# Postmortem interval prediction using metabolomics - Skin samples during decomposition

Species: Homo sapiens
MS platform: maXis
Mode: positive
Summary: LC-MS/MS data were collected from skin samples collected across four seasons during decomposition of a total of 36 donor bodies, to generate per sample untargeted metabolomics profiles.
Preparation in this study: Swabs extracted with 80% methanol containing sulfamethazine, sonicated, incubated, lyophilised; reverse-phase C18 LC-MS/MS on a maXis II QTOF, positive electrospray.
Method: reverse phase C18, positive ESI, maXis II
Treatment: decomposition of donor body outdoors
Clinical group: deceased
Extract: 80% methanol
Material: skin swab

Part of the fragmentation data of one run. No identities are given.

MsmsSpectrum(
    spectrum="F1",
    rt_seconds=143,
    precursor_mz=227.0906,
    mz_array=[95.053, 128.063, 133.975, 149.055, 150.072, 154.961, 155.073, 181.038, 182.046, 198.101, 208.131, 209.056, 210.140, 211.091],
    intensity_array=[380, 272, 222, 380, 266, 190, 424, 1000, 431, 279, 386, 260, 367, 690]
)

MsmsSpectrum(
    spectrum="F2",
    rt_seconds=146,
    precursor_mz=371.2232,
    mz_array=[89.065, 133.088, 175.092, 177.110, 178.111, 197.081, 203.111, 219.054, 265.189, 271.243, 283.168, 304.111, 338.123, 369.226],
    intensity_array=[294, 1000, 252, 517, 298, 307, 172, 168, 185, 235, 164, 244, 160, 193]
)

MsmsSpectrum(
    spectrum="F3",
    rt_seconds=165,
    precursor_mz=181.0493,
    mz_array=[95.085, 171.043, 181.052],
    intensity_array=[159, 148, 1000]
)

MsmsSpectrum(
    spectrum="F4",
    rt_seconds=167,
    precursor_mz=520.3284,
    mz_array=[121.062, 133.083, 178.117, 190.040, 250.077, 281.125, 308.166, 337.061, 337.104, 386.990, 503.298, 503.431, 504.304, 520.324],
    intensity_array=[130, 223, 141, 148, 120, 269, 115, 153, 182, 118, 1000, 141, 164, 655]
)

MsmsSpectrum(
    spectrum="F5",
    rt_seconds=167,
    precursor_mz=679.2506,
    mz_array=[197.124, 243.097, 309.101, 337.052, 337.104, 338.109, 364.921, 365.092, 365.136, 366.073, 366.134, 367.148, 399.907, 469.044],
    intensity_array=[39, 40, 39, 46, 485, 181, 59, 183, 1000, 48, 264, 58, 36, 54]
)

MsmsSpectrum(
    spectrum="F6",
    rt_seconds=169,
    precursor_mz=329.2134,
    mz_array=[130.096, 149.056, 149.088, 155.111, 158.090, 175.121, 181.085, 209.094, 225.098, 228.144, 234.043, 249.085, 251.137, 329.216],
    intensity_array=[61, 49, 64, 62, 80, 71, 37, 50, 80, 41, 41, 47, 44, 1000]
)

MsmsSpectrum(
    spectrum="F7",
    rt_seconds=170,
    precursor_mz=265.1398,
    mz_array=[109.064, 127.037, 153.068, 173.052, 178.042, 187.078, 192.081, 216.069, 218.063, 219.084, 237.100, 237.120, 249.115, 250.087],
    intensity_array=[64, 107, 92, 73, 79, 117, 55, 72, 47, 160, 59, 81, 1000, 55]
)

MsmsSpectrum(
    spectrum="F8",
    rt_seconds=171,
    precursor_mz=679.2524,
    mz_array=[163.069, 181.050, 257.113, 299.115, 316.139, 337.027, 337.099, 338.112, 365.023, 365.139, 366.136, 367.148, 555.126, 677.285],
    intensity_array=[51, 57, 56, 57, 51, 56, 488, 105, 50, 1000, 235, 106, 69, 66]
)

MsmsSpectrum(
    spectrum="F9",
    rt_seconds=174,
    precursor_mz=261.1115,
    mz_array=[99.042, 111.086, 117.044, 147.077, 167.149, 191.132, 205.066, 216.097, 225.071, 225.153, 227.146, 227.167, 243.055, 243.108],
    intensity_array=[294, 320, 202, 250, 360, 206, 250, 193, 250, 289, 842, 1000, 193, 285]
)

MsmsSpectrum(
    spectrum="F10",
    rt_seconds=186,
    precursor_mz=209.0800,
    mz_array=[97.099, 105.031, 113.091, 133.091, 133.107, 137.059, 149.040, 149.060, 149.108, 149.135, 171.021, 189.091, 192.141, 209.077],
    intensity_array=[181, 281, 278, 174, 319, 222, 319, 545, 201, 299, 198, 222, 215, 1000]
)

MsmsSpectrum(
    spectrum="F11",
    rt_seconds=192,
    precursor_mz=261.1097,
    mz_array=[127.955, 133.060, 165.126, 175.124, 183.135, 194.128, 227.169, 242.114, 243.150, 245.141, 261.107],
    intensity_array=[29, 63, 71, 86, 103, 28, 20, 84, 40, 52, 1000]
)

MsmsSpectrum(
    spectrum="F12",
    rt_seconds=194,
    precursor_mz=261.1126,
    mz_array=[191.109, 192.112, 225.137, 227.149, 231.030, 261.110],
    intensity_array=[134, 161, 150, 137, 123, 1000]
)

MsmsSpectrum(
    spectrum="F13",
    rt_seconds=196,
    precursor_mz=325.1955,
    mz_array=[111.108, 115.078, 118.099, 159.087, 178.022, 236.985, 268.065, 273.176, 275.101, 303.286, 307.094, 323.152, 323.187, 325.196],
    intensity_array=[111, 143, 174, 148, 161, 107, 107, 104, 120, 107, 120, 109, 126, 1000]
)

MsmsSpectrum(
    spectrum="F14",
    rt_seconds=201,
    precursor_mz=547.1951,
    mz_array=[175.081, 233.074, 234.076, 335.185, 336.999, 337.036, 337.106, 338.037, 338.109, 339.077, 339.111, 341.142, 355.114, 359.157],
    intensity_array=[22, 120, 32, 34, 23, 40, 1000, 23, 208, 38, 37, 21, 21, 21]
)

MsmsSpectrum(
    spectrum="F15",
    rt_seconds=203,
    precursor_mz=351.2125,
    mz_array=[105.071, 179.005, 235.097, 251.009, 273.141, 285.012, 293.149, 293.171, 315.181, 319.051, 333.160, 333.216, 349.122, 349.201],
    intensity_array=[612, 561, 1000, 459, 531, 388, 459, 715, 674, 306, 480, 592, 541, 868]
)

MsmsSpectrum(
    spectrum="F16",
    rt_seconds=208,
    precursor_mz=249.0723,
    mz_array=[117.087, 129.156, 145.095, 178.061, 198.006, 231.059, 232.110, 241.032, 249.074],
    intensity_array=[292, 165, 426, 191, 239, 261, 298, 351, 1000]
)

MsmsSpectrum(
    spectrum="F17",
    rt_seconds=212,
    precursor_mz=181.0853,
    mz_array=[84.964, 105.031, 106.031, 122.053, 123.045, 147.116, 151.190, 163.029, 163.077, 177.971, 181.089],
    intensity_array=[233, 703, 182, 109, 1000, 161, 55, 185, 133, 182, 764]
)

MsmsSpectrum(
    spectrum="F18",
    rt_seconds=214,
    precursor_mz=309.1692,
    mz_array=[91.060, 165.092, 167.068, 171.063, 180.083, 197.128, 219.104, 229.160, 245.040, 275.199, 286.063, 287.079, 306.057, 307.134],
    intensity_array=[702, 567, 750, 538, 673, 663, 587, 538, 731, 587, 798, 1000, 509, 673]
)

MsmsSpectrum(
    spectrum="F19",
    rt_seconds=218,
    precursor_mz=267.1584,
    mz_array=[122.995, 153.094, 170.077, 189.084, 196.989, 203.074, 206.092, 225.144, 231.148, 248.101, 249.097, 249.156, 251.116, 259.126],
    intensity_array=[437, 563, 506, 839, 333, 471, 437, 414, 793, 368, 1000, 345, 379, 759]
)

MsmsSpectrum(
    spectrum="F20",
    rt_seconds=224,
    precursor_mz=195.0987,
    mz_array=[105.034, 163.039, 177.101, 195.098],
    intensity_array=[59, 271, 60, 1000]
)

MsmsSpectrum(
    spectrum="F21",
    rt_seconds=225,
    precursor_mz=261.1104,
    mz_array=[139.104, 153.096, 160.996, 197.019, 199.099, 203.075, 203.107, 216.124, 223.066, 228.169, 229.874, 243.104, 243.160, 244.139],
    intensity_array=[612, 701, 642, 701, 1000, 851, 955, 507, 776, 642, 283, 970, 716, 880]
)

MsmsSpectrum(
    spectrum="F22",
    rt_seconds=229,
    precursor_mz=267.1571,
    mz_array=[105.068, 107.059, 136.998, 160.995, 177.127, 181.080, 189.095, 207.143, 213.118, 231.153, 239.066, 249.153, 261.085, 267.156],
    intensity_array=[126, 102, 141, 83, 96, 87, 102, 119, 130, 139, 96, 313, 115, 1000]
)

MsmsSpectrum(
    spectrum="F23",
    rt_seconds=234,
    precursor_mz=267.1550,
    mz_array=[149.092, 193.053, 195.141, 205.116, 245.097, 249.152, 250.164, 267.157],
    intensity_array=[117, 174, 120, 120, 131, 228, 117, 1000]
)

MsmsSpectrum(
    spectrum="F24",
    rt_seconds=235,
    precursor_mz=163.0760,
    mz_array=[105.030, 106.037, 163.078],
    intensity_array=[405, 90, 1000]
)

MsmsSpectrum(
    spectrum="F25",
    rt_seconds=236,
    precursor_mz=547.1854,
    mz_array=[129.068, 163.064, 175.097, 189.098, 193.120, 233.080, 234.078, 287.134, 335.181, 337.029, 337.100, 338.105, 339.104, 545.346],
    intensity_array=[44, 52, 50, 68, 46, 108, 73, 47, 49, 54, 1000, 377, 80, 60]
)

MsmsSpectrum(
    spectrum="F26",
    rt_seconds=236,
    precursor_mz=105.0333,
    mz_array=[105.011, 105.035, 105.071],
    intensity_array=[206, 1000, 254]
)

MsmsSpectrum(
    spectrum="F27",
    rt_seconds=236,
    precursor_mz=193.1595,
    mz_array=[93.073, 115.013, 119.976, 134.098, 135.116, 136.004, 138.103, 160.090, 175.144, 187.949, 193.156],
    intensity_array=[424, 210, 80, 223, 630, 231, 193, 177, 643, 177, 1000]
)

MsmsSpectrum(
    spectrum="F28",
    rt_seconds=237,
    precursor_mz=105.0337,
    mz_array=[105.005, 105.033],
    intensity_array=[108, 1000]
)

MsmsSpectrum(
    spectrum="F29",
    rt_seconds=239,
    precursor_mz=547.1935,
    mz_array=[157.108, 177.994, 233.080, 261.119, 335.159, 335.183, 337.103, 337.159, 338.035, 338.069, 338.108, 339.113, 355.225, 530.274],
    intensity_array=[35, 35, 138, 35, 48, 42, 1000, 28, 36, 34, 181, 31, 36, 36]
)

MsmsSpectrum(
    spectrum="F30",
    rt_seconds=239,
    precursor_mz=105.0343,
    mz_array=[105.012, 105.034],
    intensity_array=[202, 1000]
)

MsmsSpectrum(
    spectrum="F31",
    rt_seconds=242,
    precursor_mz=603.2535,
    mz_array=[155.089, 183.065, 261.109, 262.120, 263.108, 291.154, 337.115, 363.165, 363.215, 365.134, 366.085, 366.142, 367.140, 367.194],
    intensity_array=[21, 25, 294, 65, 23, 22, 25, 30, 44, 1000, 28, 235, 30, 21]
)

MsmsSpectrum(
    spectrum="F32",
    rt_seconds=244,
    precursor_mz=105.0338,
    mz_array=[105.012, 105.034, 105.077],
    intensity_array=[102, 1000, 270]
)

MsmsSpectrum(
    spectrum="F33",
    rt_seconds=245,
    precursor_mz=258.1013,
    mz_array=[91.047, 99.041, 100.081, 106.039, 121.092, 160.980, 160.995, 163.074, 164.076, 179.002, 197.006, 215.022, 239.113, 258.100],
    intensity_array=[371, 310, 286, 484, 301, 301, 263, 1000, 643, 465, 657, 587, 338, 474]
)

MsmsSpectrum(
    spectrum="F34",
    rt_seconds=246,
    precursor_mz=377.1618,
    mz_array=[105.032, 149.059, 160.990, 179.002, 191.063, 197.013, 209.073, 215.024, 255.055, 258.102, 277.069, 295.085, 296.081, 313.089],
    intensity_array=[155, 194, 396, 242, 143, 194, 110, 203, 212, 1000, 122, 578, 84, 348]
)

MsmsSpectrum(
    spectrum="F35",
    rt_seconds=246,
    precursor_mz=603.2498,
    mz_array=[137.064, 181.044, 257.084, 261.073, 261.108, 262.091, 262.113, 278.194, 363.174, 365.044, 365.133, 365.196, 366.138, 367.143],
    intensity_array=[22, 23, 22, 28, 235, 27, 36, 37, 27, 52, 1000, 43, 218, 24]
)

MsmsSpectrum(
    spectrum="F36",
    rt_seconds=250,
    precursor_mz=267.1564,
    mz_array=[135.109, 146.808, 153.096, 153.117, 160.119, 161.085, 165.117, 167.047, 233.132, 243.070, 249.149, 249.181, 251.201, 267.153],
    intensity_array=[199, 168, 130, 127, 171, 86, 111, 150, 130, 88, 181, 153, 117, 1000]
)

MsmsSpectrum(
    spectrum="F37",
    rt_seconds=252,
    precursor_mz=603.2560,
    mz_array=[153.094, 175.115, 183.074, 209.150, 230.095, 259.099, 261.055, 261.111, 262.105, 337.105, 363.181, 365.134, 366.141, 367.155],
    intensity_array=[52, 49, 57, 54, 57, 165, 53, 211, 79, 84, 53, 1000, 291, 60]
)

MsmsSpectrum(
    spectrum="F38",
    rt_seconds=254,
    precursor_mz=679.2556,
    mz_array=[107.049, 137.081, 207.086, 227.135, 248.155, 271.096, 327.199, 337.027, 337.103, 338.085, 338.119, 365.132, 366.137, 367.156],
    intensity_array=[37, 38, 40, 48, 42, 36, 37, 45, 566, 95, 113, 1000, 182, 38]
)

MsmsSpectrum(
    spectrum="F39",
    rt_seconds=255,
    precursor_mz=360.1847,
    mz_array=[105.033, 157.088, 163.008, 163.031, 163.047, 163.076, 164.092, 197.017, 249.188, 282.080, 313.124, 343.123, 343.179, 355.126],
    intensity_array=[184, 98, 117, 145, 138, 1000, 66, 64, 78, 70, 93, 71, 68, 71]
)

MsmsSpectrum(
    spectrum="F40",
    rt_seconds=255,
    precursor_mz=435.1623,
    mz_array=[159.083, 181.055, 208.076, 226.084, 227.166, 229.047, 235.136, 243.071, 257.096, 295.145, 377.158, 433.224, 433.255, 435.164],
    intensity_array=[34, 79, 58, 34, 29, 29, 88, 45, 29, 29, 69, 34, 75, 1000]
)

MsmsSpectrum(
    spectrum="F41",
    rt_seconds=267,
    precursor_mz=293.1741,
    mz_array=[93.071, 94.061, 163.078, 165.092, 187.107, 200.132, 233.085, 235.111, 235.135, 266.222, 277.192, 277.207, 287.085, 291.131],
    intensity_array=[508, 311, 443, 1000, 877, 402, 844, 311, 492, 303, 279, 393, 352, 279]
)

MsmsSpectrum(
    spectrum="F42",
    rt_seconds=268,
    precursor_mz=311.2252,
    mz_array=[100.024, 116.011, 155.104, 165.125, 166.957, 187.088, 222.817, 223.024, 254.067, 267.094, 272.221, 293.208, 309.183, 311.221],
    intensity_array=[1000, 328, 161, 157, 566, 182, 146, 187, 230, 150, 161, 157, 225, 343]
)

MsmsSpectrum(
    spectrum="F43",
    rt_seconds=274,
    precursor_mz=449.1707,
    mz_array=[149.058, 193.065, 193.084, 227.132, 229.064, 237.072, 241.139, 253.081, 259.172, 271.035, 341.101, 429.235, 447.244, 447.312],
    intensity_array=[1000, 234, 397, 293, 218, 307, 395, 159, 172, 163, 249, 416, 207, 220]
)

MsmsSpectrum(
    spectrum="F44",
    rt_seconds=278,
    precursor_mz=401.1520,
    mz_array=[105.036, 115.065, 120.083, 121.034, 163.075, 187.014, 189.115, 211.146, 257.082, 263.026, 365.226, 399.079, 399.199, 399.227],
    intensity_array=[337, 465, 262, 384, 1000, 279, 326, 302, 372, 285, 273, 337, 506, 541]
)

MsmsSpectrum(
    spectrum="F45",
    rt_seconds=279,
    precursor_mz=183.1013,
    mz_array=[89.929, 95.090, 122.094, 123.073, 131.976, 136.104, 159.932, 159.969, 165.068, 165.097, 165.146],
    intensity_array=[704, 1000, 943, 746, 704, 268, 803, 535, 859, 493, 254]
)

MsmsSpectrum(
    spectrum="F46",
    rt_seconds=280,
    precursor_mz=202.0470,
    mz_array=[97.958, 123.116, 196.976, 202.049],
    intensity_array=[79, 245, 218, 1000]
)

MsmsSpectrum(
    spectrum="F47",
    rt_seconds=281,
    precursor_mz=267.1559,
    mz_array=[105.034, 152.104, 179.005, 191.145, 203.177, 208.135, 221.127, 230.136, 248.241, 249.119, 249.144, 250.163, 251.185, 267.155],
    intensity_array=[113, 134, 125, 156, 189, 174, 134, 146, 152, 137, 326, 137, 174, 1000]
)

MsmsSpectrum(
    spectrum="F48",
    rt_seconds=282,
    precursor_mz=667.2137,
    mz_array=[118.075, 335.184, 335.216, 337.028, 337.105, 337.189, 338.099, 353.097, 353.184, 354.102, 355.092, 355.285, 369.187, 549.214],
    intensity_array=[39, 167, 59, 51, 1000, 50, 193, 838, 37, 212, 57, 47, 51, 57]
)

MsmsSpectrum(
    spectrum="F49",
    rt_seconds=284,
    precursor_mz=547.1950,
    mz_array=[108.086, 123.114, 217.086, 233.078, 234.015, 261.114, 293.164, 335.225, 337.020, 337.105, 338.105, 339.112, 407.064, 545.332],
    intensity_array=[30, 27, 26, 111, 30, 35, 33, 64, 38, 1000, 160, 45, 41, 36]
)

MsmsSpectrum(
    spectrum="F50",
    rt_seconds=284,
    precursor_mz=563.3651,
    mz_array=[215.030, 217.068, 233.077, 261.111, 303.057, 311.131, 325.206, 350.076, 351.151, 351.171, 371.132, 379.290, 397.147, 561.342],
    intensity_array=[397, 391, 533, 592, 397, 373, 462, 391, 432, 438, 373, 414, 379, 1000]
)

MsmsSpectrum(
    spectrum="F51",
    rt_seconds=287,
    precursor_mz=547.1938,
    mz_array=[167.069, 189.107, 233.080, 246.144, 279.133, 337.013, 337.104, 338.057, 338.106, 341.202, 359.205, 511.330, 529.281, 545.359],
    intensity_array=[53, 42, 174, 38, 36, 37, 1000, 65, 116, 50, 70, 37, 50, 42]
)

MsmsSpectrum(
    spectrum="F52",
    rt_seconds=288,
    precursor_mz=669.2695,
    mz_array=[189.119, 337.106, 338.103, 352.996, 353.076, 353.203, 365.140, 373.185, 416.265, 491.235, 550.231, 609.256, 667.357, 669.274],
    intensity_array=[117, 219, 233, 102, 292, 100, 221, 116, 122, 100, 108, 375, 135, 1000]
)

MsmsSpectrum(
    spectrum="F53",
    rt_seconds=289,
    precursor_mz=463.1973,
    mz_array=[109.066, 123.027, 125.101, 139.007, 161.094, 183.104, 233.058, 243.078, 249.034, 261.111, 291.187, 294.184, 443.241, 461.289],
    intensity_array=[865, 696, 753, 921, 685, 719, 1000, 674, 741, 854, 685, 933, 842, 775]
)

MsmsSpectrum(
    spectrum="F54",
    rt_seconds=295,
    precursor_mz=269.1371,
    mz_array=[99.084, 111.116, 127.112, 149.052, 164.084, 241.140, 245.070, 249.098, 251.201, 252.206, 267.158, 269.138],
    intensity_array=[149, 118, 172, 118, 175, 180, 113, 163, 127, 251, 115, 1000]
)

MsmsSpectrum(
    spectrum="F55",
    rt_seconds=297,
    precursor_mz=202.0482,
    mz_array=[132.035, 147.944, 177.980, 202.046],
    intensity_array=[404, 151, 385, 1000]
)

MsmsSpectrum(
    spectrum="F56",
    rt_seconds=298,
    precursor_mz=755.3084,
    mz_array=[177.123, 253.151, 283.031, 313.186, 335.215, 395.180, 474.249, 635.233, 635.271, 681.395, 695.231, 695.305, 753.166, 755.305],
    intensity_array=[78, 174, 64, 82, 94, 72, 72, 114, 182, 69, 69, 98, 75, 1000]
)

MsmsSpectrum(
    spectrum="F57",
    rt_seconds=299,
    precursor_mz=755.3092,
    mz_array=[129.076, 207.115, 253.116, 253.163, 291.057, 321.254, 369.200, 455.208, 575.235, 635.270, 695.207, 695.276, 696.285, 755.308],
    intensity_array=[120, 113, 109, 259, 99, 102, 115, 186, 127, 211, 146, 169, 177, 1000]
)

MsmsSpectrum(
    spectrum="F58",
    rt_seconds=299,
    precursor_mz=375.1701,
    mz_array=[99.044, 139.074, 149.010, 149.053, 150.059, 229.030, 235.095, 247.123, 271.013, 295.137, 301.127, 339.210, 343.148, 373.152],
    intensity_array=[432, 396, 685, 1000, 451, 478, 532, 468, 514, 559, 486, 432, 594, 451]
)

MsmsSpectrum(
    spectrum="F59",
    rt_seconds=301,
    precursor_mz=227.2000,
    mz_array=[98.054, 105.038, 109.960, 127.108, 149.052, 163.030, 165.958, 166.212, 179.134, 182.059, 190.132, 209.156, 209.193, 211.099],
    intensity_array=[286, 1000, 94, 320, 650, 94, 325, 89, 305, 241, 365, 522, 177, 374]
)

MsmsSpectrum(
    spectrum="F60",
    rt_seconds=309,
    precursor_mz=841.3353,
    mz_array=[93.073, 155.078, 175.105, 245.111, 283.058, 339.192, 361.171, 519.302, 541.218, 721.297, 781.294, 782.266, 782.350, 841.346],
    intensity_array=[77, 69, 64, 64, 75, 87, 67, 65, 66, 163, 179, 71, 93, 1000]
)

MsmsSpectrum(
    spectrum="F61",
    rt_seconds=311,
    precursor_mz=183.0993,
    mz_array=[97.955, 130.942, 159.975, 165.081],
    intensity_array=[450, 450, 1000, 466]
)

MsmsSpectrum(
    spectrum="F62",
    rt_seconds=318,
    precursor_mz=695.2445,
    mz_array=[161.100, 165.069, 337.103, 338.083, 379.161, 380.957, 381.045, 381.129, 381.270, 382.079, 382.135, 383.139, 419.233, 444.228],
    intensity_array=[31, 31, 147, 44, 35, 32, 100, 1000, 32, 38, 211, 60, 30, 35]
)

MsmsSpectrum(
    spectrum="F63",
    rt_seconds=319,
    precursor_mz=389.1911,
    mz_array=[167.101, 174.942, 219.067, 233.071, 235.209, 245.071, 250.135, 287.164, 303.183, 342.124, 361.121, 387.177, 387.255, 389.189],
    intensity_array=[36, 21, 34, 45, 35, 35, 30, 24, 38, 23, 38, 37, 28, 1000]
)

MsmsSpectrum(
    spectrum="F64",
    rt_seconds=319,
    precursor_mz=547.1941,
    mz_array=[185.113, 191.110, 228.124, 233.081, 249.261, 335.224, 336.218, 337.039, 337.106, 337.195, 338.107, 545.252, 545.301, 545.350],
    intensity_array=[62, 63, 60, 225, 61, 344, 178, 159, 1000, 73, 209, 85, 127, 296]
)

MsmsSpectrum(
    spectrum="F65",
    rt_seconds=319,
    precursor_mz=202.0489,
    mz_array=[92.953, 118.033, 153.120, 155.149, 177.980, 182.018, 183.982],
    intensity_array=[237, 513, 592, 237, 618, 1000, 237]
)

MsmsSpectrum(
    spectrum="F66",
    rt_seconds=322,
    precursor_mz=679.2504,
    mz_array=[281.149, 335.208, 337.016, 337.104, 338.109, 339.117, 355.145, 363.113, 365.135, 366.137, 367.201, 381.117],
    intensity_array=[21, 45, 26, 511, 140, 21, 23, 35, 1000, 216, 26, 36]
)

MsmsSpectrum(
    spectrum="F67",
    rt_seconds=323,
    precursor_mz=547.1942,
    mz_array=[105.073, 130.093, 207.126, 233.078, 234.081, 301.181, 303.137, 337.107, 338.108, 356.216, 405.238, 407.055, 545.283, 545.336],
    intensity_array=[27, 27, 26, 160, 36, 29, 29, 1000, 381, 28, 34, 31, 33, 38]
)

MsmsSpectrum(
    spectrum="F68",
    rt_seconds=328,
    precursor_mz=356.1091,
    mz_array=[81.066, 105.035, 110.107, 149.060, 150.062, 160.990, 181.038, 197.021, 260.124, 262.225, 267.065, 285.046, 311.073, 356.112],
    intensity_array=[59, 405, 52, 1000, 54, 120, 59, 94, 47, 47, 54, 77, 147, 102]
)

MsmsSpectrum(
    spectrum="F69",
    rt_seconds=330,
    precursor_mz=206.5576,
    mz_array=[81.068, 105.028, 106.031, 149.094, 160.989, 179.001, 182.986, 185.215, 189.109, 197.013],
    intensity_array=[462, 1000, 136, 432, 508, 447, 379, 371, 432, 795]
)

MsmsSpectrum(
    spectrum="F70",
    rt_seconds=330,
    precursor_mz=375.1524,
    mz_array=[105.035, 137.088, 143.099, 148.998, 149.060, 150.019, 150.063, 151.058, 163.082, 183.065, 196.064, 247.206, 268.151, 277.246],
    intensity_array=[158, 52, 45, 51, 1000, 60, 194, 45, 60, 49, 66, 61, 70, 63]
)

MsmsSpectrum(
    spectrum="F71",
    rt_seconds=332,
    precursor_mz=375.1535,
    mz_array=[109.067, 137.025, 149.059, 150.063, 165.148, 205.149, 216.137, 262.133, 263.072, 264.077, 294.245, 331.201, 337.209, 359.212],
    intensity_array=[68, 62, 1000, 287, 74, 68, 122, 69, 88, 82, 71, 89, 71, 66]
)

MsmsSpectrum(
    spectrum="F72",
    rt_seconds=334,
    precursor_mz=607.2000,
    mz_array=[261.104, 291.182, 295.183, 337.099, 337.208, 338.022, 338.107, 339.217, 339.247, 366.128, 367.130, 433.219, 605.357, 605.402],
    intensity_array=[113, 74, 66, 1000, 59, 87, 314, 71, 84, 113, 60, 89, 74, 107]
)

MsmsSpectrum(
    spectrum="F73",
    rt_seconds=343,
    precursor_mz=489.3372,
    mz_array=[93.070, 100.038, 105.031, 107.079, 133.093, 175.144, 185.130, 245.224, 279.220, 307.237, 316.195, 414.005, 487.339, 489.341],
    intensity_array=[51, 49, 42, 39, 49, 39, 38, 52, 49, 43, 42, 43, 59, 1000]
)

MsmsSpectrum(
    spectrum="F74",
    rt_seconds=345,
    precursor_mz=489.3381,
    mz_array=[97.101, 105.029, 109.101, 149.052, 186.101, 261.083, 274.133, 282.184, 429.242, 469.341, 473.272, 487.249, 487.312, 489.338],
    intensity_array=[45, 72, 65, 44, 48, 42, 56, 47, 60, 45, 49, 46, 92, 1000]
)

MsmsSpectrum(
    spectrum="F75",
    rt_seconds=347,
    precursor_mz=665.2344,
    mz_array=[95.013, 337.103, 338.076, 338.112, 351.118, 352.109, 393.157, 399.184, 420.195, 562.207, 663.237, 663.328, 663.421, 663.465],
    intensity_array=[94, 1000, 126, 240, 855, 103, 92, 99, 86, 89, 96, 140, 263, 117]
)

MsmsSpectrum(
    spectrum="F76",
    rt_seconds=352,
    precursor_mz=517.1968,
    mz_array=[149.066, 173.078, 193.172, 233.080, 234.074, 258.150, 261.072, 274.207, 293.217, 305.151, 307.105, 341.232, 346.184, 515.368],
    intensity_array=[620, 236, 364, 1000, 273, 256, 227, 227, 231, 285, 322, 223, 223, 260]
)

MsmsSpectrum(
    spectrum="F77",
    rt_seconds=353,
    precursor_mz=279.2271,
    mz_array=[95.085, 109.079, 109.105, 123.028, 133.064, 147.111, 149.127, 163.100, 167.090, 176.149, 219.191, 236.121, 262.167, 279.226],
    intensity_array=[198, 223, 359, 190, 165, 183, 216, 253, 165, 194, 198, 220, 201, 1000]
)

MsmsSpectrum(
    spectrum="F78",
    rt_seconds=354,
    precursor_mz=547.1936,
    mz_array=[233.031, 233.080, 233.135, 234.088, 249.092, 277.182, 282.290, 337.104, 338.111, 339.098, 505.178, 516.336, 545.266, 545.346],
    intensity_array=[34, 264, 31, 74, 38, 52, 31, 1000, 250, 37, 32, 33, 33, 84]
)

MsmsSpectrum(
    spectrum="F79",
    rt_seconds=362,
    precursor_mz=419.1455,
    mz_array=[104.989, 105.037, 123.087, 149.061, 177.059, 189.074, 209.057, 210.074, 253.012, 253.084, 254.088, 261.099, 279.164, 417.237],
    intensity_array=[110, 142, 107, 800, 238, 113, 262, 106, 95, 1000, 197, 104, 104, 233]
)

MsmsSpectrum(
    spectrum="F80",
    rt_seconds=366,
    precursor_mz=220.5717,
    mz_array=[95.048, 104.989, 105.033, 135.866, 146.983, 161.055, 163.069, 163.097, 204.118, 216.029],
    intensity_array=[126, 208, 1000, 47, 118, 103, 645, 45, 132, 129]
)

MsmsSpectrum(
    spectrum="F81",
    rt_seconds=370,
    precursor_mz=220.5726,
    mz_array=[104.998, 105.031, 105.063, 162.061, 163.033, 163.070, 164.044, 164.086, 178.986, 197.939, 200.987, 215.021, 215.031],
    intensity_array=[141, 836, 107, 197, 264, 1000, 110, 127, 157, 43, 137, 234, 268]
)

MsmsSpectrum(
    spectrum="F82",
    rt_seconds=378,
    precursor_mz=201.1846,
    mz_array=[75.040, 83.080, 89.057, 103.052, 145.124, 149.877, 171.138, 183.187, 201.182],
    intensity_array=[67, 154, 89, 109, 85, 109, 130, 100, 1000]
)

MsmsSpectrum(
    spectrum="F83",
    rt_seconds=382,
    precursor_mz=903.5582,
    mz_array=[133.084, 161.086, 163.095, 203.063, 219.147, 245.140, 319.231, 336.254, 371.233, 381.308, 655.293, 900.572, 900.644, 903.570],
    intensity_array=[73, 66, 64, 60, 98, 61, 68, 68, 63, 61, 67, 74, 72, 1000]
)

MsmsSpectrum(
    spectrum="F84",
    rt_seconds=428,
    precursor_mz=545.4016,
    mz_array=[117.085, 175.140, 215.157, 233.083, 234.088, 311.199, 329.190, 337.104, 369.170, 381.129, 447.236, 469.164, 543.352, 545.401],
    intensity_array=[47, 55, 35, 32, 28, 25, 33, 250, 28, 31, 29, 27, 28, 1000]
)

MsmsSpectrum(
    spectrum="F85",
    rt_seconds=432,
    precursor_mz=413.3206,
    mz_array=[107.083, 109.104, 193.121, 219.209, 245.224, 255.195, 310.188, 330.326, 372.066, 397.355, 398.344, 411.338, 411.370, 413.318],
    intensity_array=[50, 52, 37, 35, 40, 34, 43, 34, 34, 34, 54, 80, 162, 1000]
)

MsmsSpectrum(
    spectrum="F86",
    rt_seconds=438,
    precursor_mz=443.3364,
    mz_array=[109.102, 231.212, 233.070, 241.200, 259.038, 259.155, 283.255, 299.267, 353.204, 371.147, 423.358, 425.316, 441.319, 443.338],
    intensity_array=[170, 83, 108, 113, 118, 87, 103, 109, 85, 98, 90, 93, 222, 1000]
)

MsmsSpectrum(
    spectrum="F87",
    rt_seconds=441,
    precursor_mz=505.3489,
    mz_array=[110.105, 133.083, 137.103, 160.987, 233.080, 266.177, 296.152, 447.380, 450.305, 502.373, 503.310, 503.343, 503.384, 505.347],
    intensity_array=[125, 136, 123, 119, 133, 142, 161, 136, 131, 273, 133, 195, 284, 1000]
)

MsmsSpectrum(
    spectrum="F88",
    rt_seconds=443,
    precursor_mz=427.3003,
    mz_array=[144.076, 191.115, 235.008, 249.207, 289.155, 326.262, 329.292, 344.301, 379.270, 411.334, 411.375, 425.246, 425.287, 427.305],
    intensity_array=[96, 80, 83, 83, 93, 87, 102, 138, 84, 80, 95, 125, 128, 1000]
)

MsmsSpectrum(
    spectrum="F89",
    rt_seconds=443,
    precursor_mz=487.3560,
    mz_array=[149.133, 170.995, 177.174, 213.118, 215.109, 221.128, 233.078, 265.273, 285.251, 357.130, 471.296, 471.334, 485.340, 487.355],
    intensity_array=[122, 141, 149, 278, 122, 134, 166, 125, 122, 122, 125, 149, 700, 1000]
)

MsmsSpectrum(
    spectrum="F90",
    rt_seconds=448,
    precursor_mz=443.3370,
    mz_array=[95.082, 109.089, 121.067, 135.113, 143.106, 153.106, 161.092, 163.153, 203.011, 203.153, 379.316, 425.348, 441.301, 441.347],
    intensity_array=[337, 271, 329, 313, 254, 246, 379, 392, 287, 275, 271, 521, 1000, 458]
)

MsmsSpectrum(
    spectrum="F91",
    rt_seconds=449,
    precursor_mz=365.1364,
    mz_array=[100.084, 154.136, 160.111, 184.076, 185.083, 222.130, 222.997, 229.053, 244.073, 261.181, 264.273, 305.275, 345.283, 365.136],
    intensity_array=[44, 34, 30, 29, 42, 38, 31, 16, 38, 31, 51, 19, 26, 1000]
)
